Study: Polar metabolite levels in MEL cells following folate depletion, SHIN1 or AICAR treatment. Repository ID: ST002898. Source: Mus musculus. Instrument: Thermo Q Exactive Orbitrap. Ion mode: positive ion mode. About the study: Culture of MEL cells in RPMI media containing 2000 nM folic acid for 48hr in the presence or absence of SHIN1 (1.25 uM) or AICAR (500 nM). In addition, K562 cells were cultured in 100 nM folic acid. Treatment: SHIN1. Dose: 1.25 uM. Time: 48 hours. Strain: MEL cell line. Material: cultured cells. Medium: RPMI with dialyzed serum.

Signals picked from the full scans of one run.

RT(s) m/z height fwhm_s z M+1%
152 794.630 3.9e5 16 1 49
152 149.071 3.6e5 12 - -
152 188.092 3.4e5 35 - -
152 172.024 3.4e5 15 - -
152 234.077 3.3e5 48 - -
152 222.087 3.2e5 12 - -
152 144.029 3.1e5 17 - -
152 81.506 1.8e5 9 - -
153 360.363 9.4e5 40 - -
153 294.082 2.6e5 20 - -
154 198.076 1.3e6 20 - -
154 815.694 8.6e5 65 - -
154 271.093 7.1e5 39 1 5
154 113.023 6.0e5 12 - -
154 116.034 5.3e5 19 - -
154 185.045 5.0e5 13 - -
154 222.052 3.8e5 9 - -
154 274.075 2.4e5 22 - -
154 751.547 2.3e5 6 - -
154 352.124 2.2e5 9 - -
154 280.103 1.3e6 25 - -
155 198.053 1.1e6 10 - -
155 326.145 4.5e5 12 - -
155 172.097 3.6e5 7 - -
155 112.039 2.6e5 12 - -
155 128.071 2.5e5 7 - -
155 336.093 2.4e5 39 - -
155 801.684 2.4e5 7 - -
155 123.019 2.1e5 6 - -
155 337.124 2.0e5 10 - -
155 297.145 2.0e5 10 - -
155 310.202 2.0e5 4 - -
155 233.077 1.8e5 10 - -
157 215.103 1.4e6 25 - -
157 282.119 1.3e6 19 - -
157 227.066 5.6e5 22 - -
157 370.135 2.2e5 17 - -
158 333.335 1.6e6 29 1 12
158 272.076 1.0e6 52 - -
158 134.045 6.9e5 16 - -
158 251.088 5.3e5 10 - -
158 218.103 5.1e5 23 - -
158 138.092 4.0e5 12 - -
158 314.086 2.6e5 17 - -
158 287.017 2.3e5 10 - -
158 198.040 2.2e5 13 - -
158 305.098 2.0e5 19 - -
160 127.045 8.0e5 9 - -
160 257.063 3.9e5 14 - -
160 256.066 3.5e5 10 - -
160 178.108 2.8e5 16 - -
160 169.050 2.2e5 7 - -
160 283.122 2.0e5 16 - -
161 271.043 1.6e6 12 - -
161 216.051 1.4e6 17 - -
161 292.103 1.2e6 22 - -
161 128.047 8.9e5 10 - -
161 209.066 8.4e5 19 - -
161 208.082 5.9e5 30 - -
161 140.071 5.5e5 33 - -
161 230.139 5.0e5 30 - -
161 199.061 3.6e5 27 - -
161 256.043 3.6e5 13 - -
161 313.103 3.5e5 17 - -
161 312.326 3.3e5 24 - -
161 295.054 3.0e5 22 - -
161 282.060 2.8e5 19 - -
162 229.118 1.7e6 20 1 12
162 207.050 6.7e5 25 - -
162 182.045 6.6e5 25 - -
162 121.061 6.0e5 7 - -
162 229.058 3.0e5 9 - -
162 400.086 2.2e5 4 - -
162 223.072 2.0e5 7 - -
164 245.077 1.1e6 14 - -
164 304.300 9.5e5 28 - -
164 401.069 8.0e5 16 1 22
164 261.108 7.2e5 43 - -
164 261.080 6.0e5 27 - -
164 172.080 5.8e5 14 - -
164 89.060 5.3e5 13 - -
164 76.039 4.7e5 29 - -
164 259.129 4.5e5 18 - -
164 315.071 4.4e5 23 1 6
164 277.056 4.3e5 20 - -
164 203.066 4.2e5 23 - -
164 379.087 4.1e5 17 - -
164 279.059 3.6e5 12 - -
164 149.032 3.3e5 12 - -
164 251.124 2.8e5 14 - -
164 250.064 2.6e5 10 - -
164 118.050 2.6e5 10 - -
164 84.285 2.4e5 13 - -
164 133.050 2.2e5 14 - -
164 315.015 1.8e5 4 - -
165 197.092 7.7e5 39 - -
165 289.103 7.3e5 33 1 18
165 177.040 5.4e5 19 - -
165 129.066 4.3e5 14 - -
165 217.119 4.0e5 19 - -
165 156.029 3.9e5 17 - -
165 205.082 3.5e5 17 - -
165 91.054 3.3e5 16 - -
165 280.043 2.9e5 17 - -
165 798.636 2.8e5 14 - -
165 315.082 2.0e5 32 - -
165 410.110 1.9e5 10 - -
167 240.050 1.0e6 20 - -
167 247.045 8.1e5 17 - -
167 87.052 6.8e5 13 - -
167 184.024 6.2e5 23 - -
167 189.040 4.5e5 27 - -
167 334.077 3.6e5 21 - -
167 153.066 3.6e5 14 - -
167 338.108 3.5e5 27 - -
167 269.027 3.5e5 14 - -
167 253.082 3.4e5 19 - -
167 252.089 2.8e5 11 - -
167 258.080 2.3e5 16 - -
167 228.098 2.1e5 7 - -
167 91.717 2.0e5 7 - -
167 366.104 2.0e5 16 - -
167 475.087 1.9e5 9 - -
167 470.132 5.4e5 13 1 11
167 442.136 2.8e5 11 1 9
168 119.079 8.9e5 10 - -
168 433.107 3.0e5 16 - -
168 693.562 2.3e5 16 - -
168 312.093 2.3e5 12 - -
168 119.034 2.2e5 13 - -
168 364.088 2.1e5 26 - -
170 226.035 9.5e5 20 - -
170 237.061 4.5e5 13 - -
170 305.134 3.8e5 18 - -
170 384.114 3.3e5 18 - -
170 152.034 3.2e5 29 - -
170 131.034 3.1e5 16 - -
170 172.049 2.7e5 16 - -
170 216.063 2.5e5 17 - -
170 86.024 2.2e5 7 - -
170 215.055 2.0e5 6 - -
170 330.066 8.9e5 13 1 15
171 259.043 1.5e6 10 1 9
171 223.093 1.4e6 17 - -
171 159.029 9.8e5 13 - -
171 131.082 8.6e5 13 - -
171 111.055 7.8e5 14 - -
171 244.022 5.8e5 19 - -
171 74.060 4.8e5 30 - -
171 157.050 3.9e5 14 - -
171 275.088 3.6e5 22 - -
171 143.082 3.5e5 14 - -
171 128.034 3.1e5 35 - -
171 439.137 3.1e5 10 - -
171 251.064 2.8e5 12 - -
171 794.629 2.7e5 17 - -
171 329.070 2.6e5 12 - -
171 178.087 2.4e5 10 - -
171 305.303 2.4e5 20 - -
173 162.088 1.0e6 12 - -
173 358.061 3.8e5 7 - -
173 354.120 3.7e5 8 - -
173 306.082 3.7e5 45 - -
173 269.075 3.4e5 18 - -
173 100.039 3.4e5 12 - -
173 327.066 3.3e5 10 - -
173 203.103 3.2e5 33 - -
173 352.088 2.9e5 16 - -
173 800.675 2.8e5 19 1 68
173 261.121 2.7e5 7 - -
173 162.040 2.6e5 9 - -
173 736.577 2.3e5 19 - -
173 213.051 2.2e5 19 - -
173 195.077 2.2e5 7 - -
173 722.597 2.1e5 6 - -
174 154.050 1.1e6 14 - -
174 210.076 5.3e5 16 - -
174 182.093 2.9e5 14 - -
174 146.165 2.6e5 12 - -
174 219.098 2.6e5 12 - -
174 240.143 2.6e5 17 - -
174 816.700 2.1e5 22 - -
174 128.071 2.0e5 9 - -
174 390.986 1.8e5 10 - -
174 316.083 3.0e5 10 1 10
174 292.029 2.3e5 9 - -
175 263.076 9.5e5 22 1 13
175 265.108 9.1e5 7 - -
175 351.121 8.2e5 8 1 18
175 249.078 5.9e5 9 - -
175 322.113 5.7e5 39 - -
175 440.121 4.3e5 8 - -
175 468.116 3.4e5 11 - -
175 241.082 3.4e5 22 - -
175 206.988 3.3e5 10 - -
175 112.039 3.0e5 20 - -
175 285.058 2.9e5 13 - -
175 370.078 2.9e5 7 - -
175 242.050 2.9e5 9 - -
175 362.109 2.8e5 30 - -
